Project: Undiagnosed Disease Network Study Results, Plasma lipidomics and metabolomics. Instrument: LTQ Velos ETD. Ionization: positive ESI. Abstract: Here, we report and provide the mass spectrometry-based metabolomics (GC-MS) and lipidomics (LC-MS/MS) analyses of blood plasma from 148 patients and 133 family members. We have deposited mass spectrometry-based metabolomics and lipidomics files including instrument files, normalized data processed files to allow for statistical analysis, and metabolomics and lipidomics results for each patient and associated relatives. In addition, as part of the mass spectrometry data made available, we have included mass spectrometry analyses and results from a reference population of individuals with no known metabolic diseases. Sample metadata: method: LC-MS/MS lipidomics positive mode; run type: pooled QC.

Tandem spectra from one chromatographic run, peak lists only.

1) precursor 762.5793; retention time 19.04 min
top, > 50 %: [184.074]
high, 20–50 %: [186.078 185.077]
mid, 5–20 %: [187.081]
low, ≤ 5 %: [125.000]

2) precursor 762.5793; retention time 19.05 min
top, > 50 %: [186.064 185.059 184.084]
mid, 5–20 %: [187.068]
low, ≤ 5 %: [188.130]

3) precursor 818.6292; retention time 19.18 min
top, > 50 %: [184.018]
high, 20–50 %: [760.722 759.654]
mid, 5–20 %: [780.696]
low, ≤ 5 %: [801.838 800.808 790.682 781.552 777.612 635.642]

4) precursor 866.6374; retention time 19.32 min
top, > 50 %: [808.618]
high, 20–50 %: [806.577 502.334]
mid, 5–20 %: [807.615 781.595 584.404 504.481]
low, ≤ 5 %: [725.170 601.686 586.472]

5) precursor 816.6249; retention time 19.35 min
top, > 50 %: [184.096]
mid, 5–20 %: [758.634 757.589 675.646 674.891 550.396 504.344]
low, ≤ 5 %: [688.122 505.348 502.430]

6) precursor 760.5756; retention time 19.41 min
top, > 50 %: [184.069]
high, 20–50 %: [185.027]
mid, 5–20 %: [186.025]

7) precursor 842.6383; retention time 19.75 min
top, > 50 %: [784.702]
high, 20–50 %: [783.638]
mid, 5–20 %: [782.749 184.154]
low, ≤ 5 %: [789.638 788.659 528.459]

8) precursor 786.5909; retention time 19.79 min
top, > 50 %: [184.043]
mid, 5–20 %: [186.115 185.059]
low, ≤ 5 %: [743.594]

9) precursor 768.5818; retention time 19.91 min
top, > 50 %: [184.039]
mid, 5–20 %: [709.562 627.570 527.352 185.056]
low, ≤ 5 %: [708.619 528.404 186.061]

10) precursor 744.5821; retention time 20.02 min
top, > 50 %: [184.064]
high, 20–50 %: [185.044]
mid, 5–20 %: [503.422 186.060]
low, ≤ 5 %: [504.420 502.358]

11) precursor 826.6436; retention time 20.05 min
top, > 50 %: [768.676 767.556]
high, 20–50 %: [808.714 464.323]
mid, 5–20 %: [794.772 777.743 766.413 643.585 462.343 184.148]

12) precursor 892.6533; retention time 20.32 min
top, > 50 %: [834.683 761.694]
mid, 5–20 %: [874.782 833.664 760.694]
low, ≤ 5 %: [490.443]

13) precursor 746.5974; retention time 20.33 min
top, > 50 %: [703.532 184.071]
high, 20–50 %: [185.053]
mid, 5–20 %: [605.503 186.049]
low, ≤ 5 %: [623.535 481.311 386.251]

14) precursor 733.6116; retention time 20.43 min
top, > 50 %: [184.073]
high, 20–50 %: [185.077]
mid, 5–20 %: [186.078]

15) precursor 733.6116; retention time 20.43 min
top, > 50 %: [184.062]
high, 20–50 %: [185.046]
mid, 5–20 %: [715.599 186.092]

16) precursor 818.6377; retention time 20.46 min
top, > 50 %: [760.679]
mid, 5–20 %: [759.620 184.051]
low, ≤ 5 %: [758.868 690.302]

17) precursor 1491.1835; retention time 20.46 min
top, > 50 %: [944.710 943.738 761.659 760.640 731.629]
high, 20–50 %: [732.661]
mid, 5–20 %: [775.711 774.655]
low, ≤ 5 %: [746.794 745.696]

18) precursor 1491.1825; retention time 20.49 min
top, > 50 %: [943.671 760.630]
high, 20–50 %: [731.640]
mid, 5–20 %: [774.670]
low, ≤ 5 %: [914.772 745.610]

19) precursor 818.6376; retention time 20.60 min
top, > 50 %: [760.627]
high, 20–50 %: [184.105]
mid, 5–20 %: [759.780]
low, ≤ 5 %: [690.693 552.534 504.312]

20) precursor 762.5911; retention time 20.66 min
top, > 50 %: [184.090]
high, 20–50 %: [185.080]
mid, 5–20 %: [186.063]

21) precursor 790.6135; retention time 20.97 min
top, > 50 %: [184.074]
high, 20–50 %: [186.078 185.077]
mid, 5–20 %: [187.081]
low, ≤ 5 %: [125.000]

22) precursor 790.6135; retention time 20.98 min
top, > 50 %: [184.058]
high, 20–50 %: [186.066 185.069]
mid, 5–20 %: [187.069]

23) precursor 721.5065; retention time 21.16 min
top, > 50 %: [184.073]
mid, 5–20 %: [280.300 185.077]
low, ≤ 5 %: [681.759 671.761 655.137 524.386 281.305 268.204 186.079]

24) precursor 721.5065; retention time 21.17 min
top, > 50 %: [597.676 184.119]
high, 20–50 %: [185.140]
mid, 5–20 %: [704.780 703.760 663.704 661.669 596.672 591.454 575.629]

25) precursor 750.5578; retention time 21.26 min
top, > 50 %: [184.074]
high, 20–50 %: [185.077]
mid, 5–20 %: [186.078 146.982]
low, ≤ 5 %: [626.522 604.537 125.000]

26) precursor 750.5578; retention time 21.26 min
top, > 50 %: [626.545 625.556 184.039]
high, 20–50 %: [390.273 185.061]
mid, 5–20 %: [732.618 707.640 392.256 364.280 361.230]

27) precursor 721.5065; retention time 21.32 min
top, > 50 %: [184.074]
high, 20–50 %: [185.077]
mid, 5–20 %: [186.078]
low, ≤ 5 %: [125.000]

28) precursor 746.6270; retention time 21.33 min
top, > 50 %: [605.548 184.025]
mid, 5–20 %: [728.659 604.568 603.614 185.018]
low, ≤ 5 %: [186.092]

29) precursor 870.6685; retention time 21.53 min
top, > 50 %: [812.692]
mid, 5–20 %: [811.660 490.476]
low, ≤ 5 %: [853.073 834.767 818.764 810.721 528.445 184.107]

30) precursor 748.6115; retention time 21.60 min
top, > 50 %: [184.049]
high, 20–50 %: [185.036]
mid, 5–20 %: [186.027]
